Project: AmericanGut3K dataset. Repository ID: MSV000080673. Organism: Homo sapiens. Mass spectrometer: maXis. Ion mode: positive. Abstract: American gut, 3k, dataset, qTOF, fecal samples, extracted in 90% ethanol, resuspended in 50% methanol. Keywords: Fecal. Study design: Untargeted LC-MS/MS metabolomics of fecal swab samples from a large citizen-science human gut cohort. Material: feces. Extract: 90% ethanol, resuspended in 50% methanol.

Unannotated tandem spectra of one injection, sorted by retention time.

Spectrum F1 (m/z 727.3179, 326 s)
Dominant [over 50%]: 727.3148
Major [20 to 50%]: 667.2999, 725.3324
Minor [5 to 20%]: 89.0573, 147.1177, 157.0965, 163.1174, 177.1142, 177.1344, 183.1034, 211.1155, 225.1625, 277.0078, 285.1880, 286.1849, 320.3022, 357.1422, 371.1573, 397.2185, 405.7082, 413.2664, 428.2161, 547.2477, 605.2993, 607.2819, 622.0819, 668.2992, 669.3287, 699.3106, 710.3352, 724.3272, 725.2773
Trace [up to 5%]: 131.0747, 193.1591, 415.2800, 425.6786

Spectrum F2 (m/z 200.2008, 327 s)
Dominant [over 50%]: 200.2025
Minor [5 to 20%]: 129.0700, 131.0841, 158.9635
Trace [up to 5%]: 132.9604, 137.9676

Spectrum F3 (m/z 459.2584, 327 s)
Dominant [over 50%]: 459.2587
Minor [5 to 20%]: 117.0128, 131.0865, 148.0686, 162.9847, 170.1471, 172.0033, 184.1167, 185.0212, 201.1588, 203.1844, 227.1983, 236.0944, 264.1627, 269.1871, 281.2141, 287.1975, 313.0138, 321.0740, 348.1916, 357.0534, 363.0740, 371.2538, 389.1857, 400.3034, 412.1919, 424.1799, 434.1581, 441.2977, 450.5218, 456.3231, 457.2736
Trace [up to 5%]: 118.9202, 171.0096, 233.0680, 414.1548

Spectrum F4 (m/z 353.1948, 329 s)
Dominant [over 50%]: 353.1959
Major [20 to 50%]: 293.1712, 313.1865, 331.1934
Minor [5 to 20%]: 123.0825, 127.0881, 137.0956, 149.1372, 164.1519, 181.1243, 183.1013, 185.0230, 198.8789, 210.1390, 213.0465, 231.1726, 237.2197, 242.9878, 267.1387, 291.1444, 291.9033, 310.2828, 314.1878, 315.1797, 321.1481, 333.2014, 335.1529, 349.1046, 351.2041

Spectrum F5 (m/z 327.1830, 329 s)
Dominant [over 50%]: 85.0634, 85.1039, 105.0723, 121.1067, 131.0864, 159.0125, 165.0922, 167.0652, 213.0604, 233.1255, 285.2798, 309.1953, 311.2059, 325.1657
Major [20 to 50%]: 81.0711, 95.0850, 97.0641, 116.9836, 133.0825, 146.0815, 189.1727, 204.1106, 207.1749, 207.8003, 209.1481, 223.1333, 237.1627, 259.0979, 266.1454, 325.1278, 325.2143

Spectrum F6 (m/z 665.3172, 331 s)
Dominant [over 50%]: 665.3192
Major [20 to 50%]: 357.1564, 545.2828, 605.2843
Minor [5 to 20%]: 97.1018, 103.0395, 109.0285, 131.0849, 171.1180, 172.0842, 189.0982, 191.1403, 223.1514, 255.1805, 278.1833, 285.2249, 287.2035, 299.0679, 350.1591, 366.2065, 439.2524, 447.2945, 485.2772, 503.2280, 509.3078, 534.6401, 553.9837, 560.1512, 585.2917, 606.2821, 608.3252, 632.3843, 657.3684, 657.5939, 663.3925, 663.4904

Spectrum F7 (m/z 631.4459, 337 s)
Dominant [over 50%]: 199.1693
Major [20 to 50%]: 631.4451
Minor [5 to 20%]: 89.0598, 133.0854, 200.1717, 613.4156, 614.4201

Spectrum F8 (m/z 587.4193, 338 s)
Dominant [over 50%]: 199.1691
Minor [5 to 20%]: 133.0852, 200.1721, 569.3892, 587.4182
Trace [up to 5%]: 89.0596, 570.3928

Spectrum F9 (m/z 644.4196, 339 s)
Dominant [over 50%]: 199.1685, 644.4265
Minor [5 to 20%]: 89.0584, 103.0391, 131.0718, 200.1701, 287.2007, 527.2824
Trace [up to 5%]: 87.0313, 119.0874, 130.0827, 133.0935, 147.0629, 177.1053, 227.1814, 267.2120, 317.0517, 337.2019, 348.1792, 383.1472, 407.2565, 465.3003, 627.3888, 641.3458

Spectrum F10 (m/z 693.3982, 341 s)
Dominant [over 50%]: 693.4053
Major [20 to 50%]: 371.1629
Minor [5 to 20%]: 101.0971, 133.0855, 228.2059, 349.1772, 350.1854, 363.1922, 382.2147, 495.2350, 635.3984, 690.4457, 691.4667
Trace [up to 5%]: 127.0751, 181.0365, 184.0806, 189.1263, 200.0954, 200.1589, 219.7973, 227.1979, 232.1235, 261.1846, 303.1583, 305.2491, 311.1952, 328.1976, 367.1844, 375.2036, 383.2087, 422.1577, 439.1155, 532.8259, 690.3786, 690.7202, 690.8885

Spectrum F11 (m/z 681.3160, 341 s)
Dominant [over 50%]: 679.4221
Minor [5 to 20%]: 89.0591, 561.2655, 621.2830
Trace [up to 5%]: 133.0835, 151.1553, 178.1352, 227.2030, 309.1895, 341.2114, 373.1658, 381.1967, 442.2253, 443.2444, 505.2632

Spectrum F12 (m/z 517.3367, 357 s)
Dominant [over 50%]: 517.3309
Major [20 to 50%]: 381.2624, 441.2863, 514.3069
Minor [5 to 20%]: 95.0845, 109.1002, 145.0990, 149.1308, 177.1119, 201.1604, 203.1801, 213.1869, 216.2035, 217.1982, 243.2101, 261.2247, 275.1996, 310.1917, 320.1882, 321.2454, 383.2403, 389.1866, 436.1603, 442.2955, 443.2726, 444.2648, 445.6882, 452.2248, 455.2559, 465.7976, 468.2890, 468.8165, 472.1803, 477.1807, 514.3503, 515.3514

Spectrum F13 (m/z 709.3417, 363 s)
Dominant [over 50%]: 709.3457
Major [20 to 50%]: 707.4156
Minor [5 to 20%]: 89.0614, 133.0878, 159.1149, 177.1079, 199.1446, 211.1457, 221.1398, 229.2051, 307.2624, 329.2289, 409.2383, 411.2553, 414.7991, 419.0760, 469.2580, 589.2950, 590.2990, 603.7108, 613.3376, 649.3188, 650.3372, 651.3349, 705.4376
Trace [up to 5%]: 139.9440, 175.1537, 185.1384, 190.1684, 198.1527, 213.1610, 315.2773, 368.2572, 529.2299, 572.3114, 706.4315

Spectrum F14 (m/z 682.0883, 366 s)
Dominant [over 50%]: 133.0854, 680.0975, 680.4356, 682.0916
Major [20 to 50%]: 144.0767, 168.1087, 177.1136, 199.1228, 221.1407, 333.2201, 451.2281, 674.4216, 675.4174, 676.7432, 678.9470, 679.4268
Minor [5 to 20%]: 117.0902, 121.0641, 127.1467, 146.0923, 165.0903, 188.1092, 247.2061, 254.1411, 265.1617, 291.2346, 298.1735, 355.2273, 363.1812, 407.2101, 452.2344, 678.4058, 678.4672, 679.1217, 679.3735, 680.5027

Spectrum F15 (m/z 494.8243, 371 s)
Dominant [over 50%]: 227.2001
Minor [5 to 20%]: 89.0597, 133.0853, 183.1755, 228.2033, 254.1394
Trace [up to 5%]: 87.0434, 121.0645, 177.1118, 221.1396, 301.1994, 486.3040, 492.9602, 494.8280

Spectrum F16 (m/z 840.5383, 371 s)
Dominant [over 50%]: 840.5383
Minor [5 to 20%]: 227.2002, 836.5836, 837.5047, 838.0055
Trace [up to 5%]: 89.0594, 133.0842, 228.2040, 229.2072, 639.3553, 837.5800, 838.5068, 839.0016

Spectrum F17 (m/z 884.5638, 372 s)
Dominant [over 50%]: 884.5637
Minor [5 to 20%]: 227.2011, 880.6102
Trace [up to 5%]: 89.0595, 228.2038, 229.2047, 683.3849, 881.4146, 881.5350, 881.6162, 882.0327, 882.4337, 882.5356

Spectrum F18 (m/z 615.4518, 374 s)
Dominant [over 50%]: 227.2006
Major [20 to 50%]: 597.4218, 615.4507
Minor [5 to 20%]: 133.0860, 228.2040, 598.4253
Trace [up to 5%]: 89.0599, 177.1123

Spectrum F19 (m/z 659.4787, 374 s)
Dominant [over 50%]: 227.2008
Minor [5 to 20%]: 89.0598, 133.0854, 228.2037, 641.4471, 659.4786
Trace [up to 5%]: 177.1123, 642.4519

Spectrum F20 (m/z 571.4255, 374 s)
Dominant [over 50%]: 227.2005
Minor [5 to 20%]: 228.2039, 553.3951, 571.4252
Trace [up to 5%]: 89.0596, 133.0857, 554.3979

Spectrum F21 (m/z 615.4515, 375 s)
Dominant [over 50%]: 227.2006
Major [20 to 50%]: 615.4513
Minor [5 to 20%]: 133.0858, 228.2039, 597.4218, 598.4257
Trace [up to 5%]: 89.0595

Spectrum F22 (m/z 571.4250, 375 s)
Dominant [over 50%]: 227.2006
Minor [5 to 20%]: 228.2037, 553.3947, 554.3981, 571.4246
Trace [up to 5%]: 89.0596, 133.0856

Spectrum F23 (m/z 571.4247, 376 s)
Dominant [over 50%]: 227.2005
Major [20 to 50%]: 553.3953
Minor [5 to 20%]: 228.2036, 554.3981, 571.4249
Trace [up to 5%]: 89.0597, 133.0858

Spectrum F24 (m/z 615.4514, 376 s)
Dominant [over 50%]: 227.2006
Minor [5 to 20%]: 133.0861, 228.2040, 597.4216, 615.4516
Trace [up to 5%]: 89.0596, 598.4272

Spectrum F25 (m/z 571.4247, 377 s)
Dominant [over 50%]: 227.2008
Minor [5 to 20%]: 228.2037, 553.3954, 554.3995, 571.4258
Trace [up to 5%]: 89.0597, 133.0857

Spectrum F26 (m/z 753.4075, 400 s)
Dominant [over 50%]: 753.4065
Major [20 to 50%]: 325.2744, 693.3837, 749.4691, 750.4693, 751.4243
Minor [5 to 20%]: 89.0618, 133.0856, 166.0923, 188.1056, 215.1862, 307.2638, 393.2777, 453.2918, 454.2854, 509.3350, 573.3367, 575.3479, 633.3527, 634.3602, 691.4072, 694.3883, 695.3892, 751.4886
Trace [up to 5%]: 81.0684, 147.1134, 175.1437, 199.1747, 243.1501, 245.2266, 253.2035, 451.3159, 513.3201, 573.4107, 631.3444, 749.3957

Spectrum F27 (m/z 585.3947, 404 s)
Dominant [over 50%]: 582.3331, 585.3956
Major [20 to 50%]: 227.2012
Minor [5 to 20%]: 85.1024, 89.0590, 105.0679, 133.0846, 255.2331, 462.2885, 522.3100, 583.3426
Trace [up to 5%]: 107.0339, 109.1025, 137.1302, 147.0795, 211.2022, 228.2013, 247.2085, 259.2415, 283.1823, 285.2326, 296.7055, 303.2232, 343.2470, 343.2958, 352.2543, 401.2647, 465.3197, 494.2734, 509.3338, 522.2673, 523.3290, 552.4105, 555.3500, 565.4100, 581.3350

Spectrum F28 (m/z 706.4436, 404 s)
Dominant [over 50%]: 706.4395
Major [20 to 50%]: 133.0856
Minor [5 to 20%]: 89.0601, 228.2031, 645.4194, 702.5008, 704.4055, 704.4788, 704.5518
Trace [up to 5%]: 119.0835, 120.0956, 124.0809, 134.0837, 139.1145, 175.1181, 177.1088, 187.1555, 203.1377, 217.1255, 221.0335, 221.1376, 250.8229, 299.2569, 306.2322, 325.2798, 333.1434, 437.2252, 506.2957, 525.3472, 566.5662, 567.3826, 581.3257, 624.8992, 646.4542, 648.3892, 703.4752

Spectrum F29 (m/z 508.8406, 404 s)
Dominant [over 50%]: 255.2317
Major [20 to 50%]: 256.2341
Minor [5 to 20%]: 85.1022, 89.0608, 133.0858, 177.1125, 188.1031, 500.3285, 507.2922, 508.8426
Trace [up to 5%]: 87.0432, 95.0866, 211.2052, 257.2362, 500.8344, 506.3221

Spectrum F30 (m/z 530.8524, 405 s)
Dominant [over 50%]: 255.2314
Minor [5 to 20%]: 133.0836, 177.1114, 256.2372, 529.3039, 530.8476
Trace [up to 5%]: 131.0721, 188.1005, 210.1163, 211.2060, 257.2416, 469.3317, 522.8322

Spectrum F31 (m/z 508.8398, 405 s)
Dominant [over 50%]: 255.2321
Minor [5 to 20%]: 89.0591, 133.0870, 177.1115, 211.2044, 256.2345, 500.3282, 507.2971, 508.8392
Trace [up to 5%]: 293.2036, 315.2145, 500.8234

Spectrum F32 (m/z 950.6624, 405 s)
Dominant [over 50%]: 255.2317, 950.6650
Minor [5 to 20%]: 89.0613, 133.0865, 256.2349

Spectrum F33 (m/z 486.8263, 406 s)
Dominant [over 50%]: 255.2306
Major [20 to 50%]: 256.2335
Minor [5 to 20%]: 89.0596, 133.0858, 166.0896, 177.1141, 211.2055, 478.3099, 485.3111
Trace [up to 5%]: 163.1478, 221.1378, 337.2388, 478.8117, 486.8279

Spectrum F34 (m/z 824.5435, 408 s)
Dominant [over 50%]: 824.5441
Trace [up to 5%]: 255.2314, 256.2350, 257.2390, 595.3294, 820.5924, 821.5975

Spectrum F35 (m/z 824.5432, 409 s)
Dominant [over 50%]: 824.5424
Trace [up to 5%]: 255.2309, 256.2354, 595.3297, 820.5935, 821.5951

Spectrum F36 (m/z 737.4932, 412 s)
Dominant [over 50%]: 735.4874
Minor [5 to 20%]: 737.4934

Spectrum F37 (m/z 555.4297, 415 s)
Dominant [over 50%]: 255.2319
Minor [5 to 20%]: 256.2352, 537.4005, 555.4282
Trace [up to 5%]: 538.4012

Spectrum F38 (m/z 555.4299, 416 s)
Dominant [over 50%]: 255.2319
Minor [5 to 20%]: 256.2350, 537.3998, 538.4039, 555.4297

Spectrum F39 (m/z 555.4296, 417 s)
Dominant [over 50%]: 255.2318
Minor [5 to 20%]: 256.2348, 537.4000, 555.4281
Trace [up to 5%]: 538.4028

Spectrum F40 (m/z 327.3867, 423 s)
Dominant [over 50%]: 186.2219
Minor [5 to 20%]: 77.0050, 80.9097, 87.9695, 155.1418, 158.1692, 184.2034, 185.2056, 185.9608, 187.2230, 209.1923, 230.0663, 255.1826, 310.3098
